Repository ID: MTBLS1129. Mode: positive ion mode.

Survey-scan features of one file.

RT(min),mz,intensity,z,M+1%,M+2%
5.25,344.279,1.6e4,1,19,-
5.35,387.322,1.0e5,1,19,2
5.35,375.198,9.2e4,1,20,4
5.35,397.178,5.8e4,1,19,4
5.42,437.193,2.5e4,1,21,4
5.44,346.197,5.5e4,1,18,2
5.45,459.245,3.6e5,1,20,2
5.45,475.221,8.9e4,1,18,7
5.46,429.368,4.6e4,1,23,3
5.51,413.337,1.4e5,1,21,3
5.51,214.919,7.7e5,1,4,-
5.51,84.960,6.4e5,-,-,-
5.51,344.878,1.4e5,-,-,-
5.51,232.929,8.5e4,-,-,-
5.51,279.096,5.3e4,1,18,-
5.51,218.911,3.4e4,-,-,-
5.51,298.044,3.0e4,-,-,-
5.51,88.953,1.6e4,-,-,-
5.53,302.305,5.6e4,1,15,2
5.62,354.284,1.3e5,1,14,2
5.62,359.239,1.0e5,1,14,2
5.62,455.382,1.7e4,1,25,-
5.62,355.286,1.8e4,1,14,-
5.63,337.105,2.4e5,1,15,2
5.72,228.270,1.8e4,-,-,-
5.74,289.143,2.8e4,1,14,-
5.76,282.281,2.1e4,1,20,-
5.77,502.292,2.6e4,1,23,5
5.80,494.322,3.2e4,1,20,3
5.83,81.521,2.2e4,-,-,-
5.83,255.193,1.9e4,1,13,-
5.85,299.220,7.3e4,1,14,2
5.85,372.309,5.2e4,1,19,3
5.86,304.301,4.7e4,1,19,2
5.86,343.245,2.5e4,1,16,-
5.87,511.157,2.1e4,1,23,4
5.91,502.292,6.4e4,1,20,3
5.91,520.338,1.7e4,1,25,-
5.92,415.353,3.0e4,1,20,4
5.97,526.291,8.2e4,1,22,6
6.00,502.292,6.5e5,1,20,3
6.00,478.294,5.5e4,1,22,4
6.00,524.274,4.6e4,1,23,-
6.00,479.186,4.2e4,1,20,-
6.00,540.239,3.9e4,-,-,-
6.00,497.197,3.4e4,1,19,4
6.00,270.622,3.0e4,-,-,-
6.00,502.522,2.8e4,-,-,-
6.00,484.283,1.7e4,-,-,-
6.01,398.325,3.5e4,1,21,-
6.01,270.625,2.9e4,2,28,-
6.01,214.919,8.0e5,1,4,-
6.01,84.961,6.3e5,-,-,-
6.01,344.878,1.4e5,-,-,-
6.01,232.930,8.6e4,-,-,-
6.01,279.096,5.4e4,-,-,-
6.01,218.912,3.5e4,-,-,-
6.01,541.240,2.9e4,-,-,-
6.01,298.044,2.6e4,-,-,-
6.01,362.889,2.3e4,-,-,-
6.01,88.953,1.7e4,-,-,-
6.02,520.341,2.2e5,1,20,3
6.02,544.341,1.2e5,1,24,-
6.02,104.106,5.0e4,1,5,-
6.02,542.321,2.0e4,1,28,-
6.02,459.355,1.6e4,1,26,-
6.03,279.647,3.3e4,2,29,-
6.03,291.646,2.0e4,2,33,-
6.04,457.401,2.1e4,1,23,-
6.14,528.307,3.3e4,1,23,6
6.16,424.342,2.5e4,1,25,5
6.17,496.339,2.3e5,1,19,3
6.17,267.648,3.0e4,2,25,-
6.17,518.321,1.9e4,1,22,-
6.18,104.107,2.4e4,1,5,-
6.21,339.289,2.4e4,1,20,4
6.21,480.308,4.6e4,1,23,3
6.24,369.350,5.4e4,-,-,-
6.25,796.536,2.2e4,1,37,9
6.27,752.515,9.6e4,1,34,7
6.27,269.210,8.9e4,1,12,-
6.28,313.236,3.6e5,1,13,1
6.28,357.260,5.8e4,1,15,-
6.28,713.443,3.4e4,1,31,-
6.28,291.253,2.4e4,1,15,-
6.29,708.487,2.3e5,1,31,6
6.29,454.295,9.7e4,1,18,2
6.29,335.278,3.6e4,-,-,-
6.30,669.418,5.2e4,1,28,6
6.31,664.462,4.0e5,1,27,5
6.32,496.341,2.6e6,1,29,4
6.32,518.322,6.2e5,1,19,2
6.32,267.648,3.6e5,2,22,-
6.32,496.567,1.6e5,1,22,-
6.32,580.292,1.2e5,-,-,-
6.32,104.107,1.2e5,1,4,-
6.32,496.744,6.3e4,1,19,-
6.32,515.313,6.2e4,2,53,-
6.32,309.625,4.0e4,2,30,-
6.32,534.291,3.6e4,1,20,8
6.32,496.859,3.4e4,1,39,-
6.32,276.654,3.2e4,2,28,-
6.32,597.282,2.8e4,1,26,-
6.32,478.328,2.8e4,1,21,-
6.32,459.247,2.7e4,1,21,4
6.32,518.551,2.6e4,-,-,-
6.32,603.298,1.6e4,1,22,-
6.32,620.435,5.2e5,1,28,5
6.32,625.390,7.4e4,1,27,-
6.32,620.690,1.9e4,-,-,-
6.33,480.308,1.7e4,1,21,-
6.34,576.409,6.0e5,1,26,4
6.34,576.655,2.6e4,-,-,-
6.34,559.382,2.0e4,-,-,-
6.34,581.366,1.0e5,1,27,4
6.35,522.355,4.4e4,1,20,-
6.35,365.135,2.1e4,1,19,4
6.36,532.384,5.3e5,1,25,4
6.36,537.338,1.4e5,1,24,4
6.36,532.618,2.5e4,-,-,-
6.36,515.358,2.7e4,-,-,-
6.37,471.330,3.6e4,-,-,-
6.37,437.205,2.3e4,1,16,8
6.37,488.357,3.6e5,1,21,3
6.37,421.233,3.3e5,1,14,2
6.37,493.312,2.3e5,1,23,3
6.37,399.252,9.5e4,-,-,-
6.38,449.289,2.4e5,1,20,-
6.38,427.306,4.5e4,-,-,-
6.38,405.261,2.8e5,1,17,2
6.38,444.332,1.6e5,1,20,3
6.38,383.278,3.2e4,1,18,-
6.39,361.235,1.9e5,1,16,2
6.39,317.210,2.4e4,1,18,4
6.39,402.354,1.9e4,1,20,-
6.41,400.341,4.0e5,1,18,-
6.41,332.332,1.3e5,1,20,2
6.45,480.310,3.0e5,1,19,3
6.45,502.288,2.8e4,1,20,-
6.45,518.256,2.3e4,1,19,-
6.45,475.212,1.9e4,-,-,-
6.45,339.290,1.6e4,1,21,-
6.47,522.355,7.1e5,1,21,3
6.47,544.337,8.7e4,1,21,4
6.47,280.657,8.2e4,2,28,-
6.47,522.589,3.3e4,-,-,-
6.47,606.307,2.5e4,1,25,5
6.47,433.186,1.6e4,1,19,-
6.48,104.106,7.2e4,1,5,-
6.48,438.297,2.6e5,1,18,3
6.48,460.278,1.8e4,1,19,-
6.49,482.360,1.9e4,1,24,-
6.50,530.325,1.3e5,1,23,-
6.51,214.919,7.2e5,-,-,-
6.51,84.960,5.8e5,-,-,-
6.51,344.878,1.3e5,-,-,-
6.51,232.930,8.1e4,-,-,-
6.52,426.359,2.6e5,1,20,3
6.54,480.310,4.0e4,-,-,-
6.56,383.202,1.7e5,1,16,2
6.56,411.093,2.2e4,1,30,19
6.63,464.312,1.4e5,1,21,4
6.63,508.376,1.7e4,1,24,-
6.67,440.408,4.8e4,1,25,4
6.68,510.355,2.3e4,1,21,-
6.70,722.504,1.6e4,1,36,11
6.71,327.252,4.5e5,1,13,1
6.71,283.223,1.2e5,1,13,1
6.71,371.276,3.7e4,1,20,3
6.71,305.269,3.2e4,1,16,3
6.71,349.295,2.1e4,-,-,-
6.72,350.325,1.7e4,1,20,-
6.72,464.312,7.7e4,1,20,4
6.73,678.478,2.1e4,1,32,8
6.75,634.453,2.7e4,1,30,6
6.77,590.426,3.0e4,1,27,6
6.79,546.401,2.5e4,1,25,7
6.83,358.197,2.7e4,-,-,-
6.89,360.361,2.1e4,1,22,-
6.90,428.373,1.9e5,1,21,5
6.91,524.372,5.4e4,1,23,-
6.95,454.390,6.7e4,1,23,4
6.98,312.363,2.3e4,1,21,-
7.01,214.919,7.2e5,-,-,-
7.01,84.960,5.5e5,-,-,-
7.01,344.878,1.2e5,-,-,-
7.01,218.912,3.0e4,-,-,-
7.01,298.045,2.1e4,-,-,-
7.02,425.215,1.6e5,1,15,-
7.03,482.326,4.5e5,1,19,2
7.03,504.304,5.1e4,1,20,-
7.03,464.313,3.2e4,1,21,4
7.03,260.641,2.6e4,-,-,-
7.03,341.304,2.2e4,1,21,-
7.03,520.271,2.0e4,1,24,-
7.03,482.546,1.7e4,-,-,-
7.06,524.372,1.4e6,1,22,3
7.06,546.353,2.9e5,1,20,3
7.06,281.662,1.0e5,2,26,-
7.06,104.106,1.0e5,1,4,-
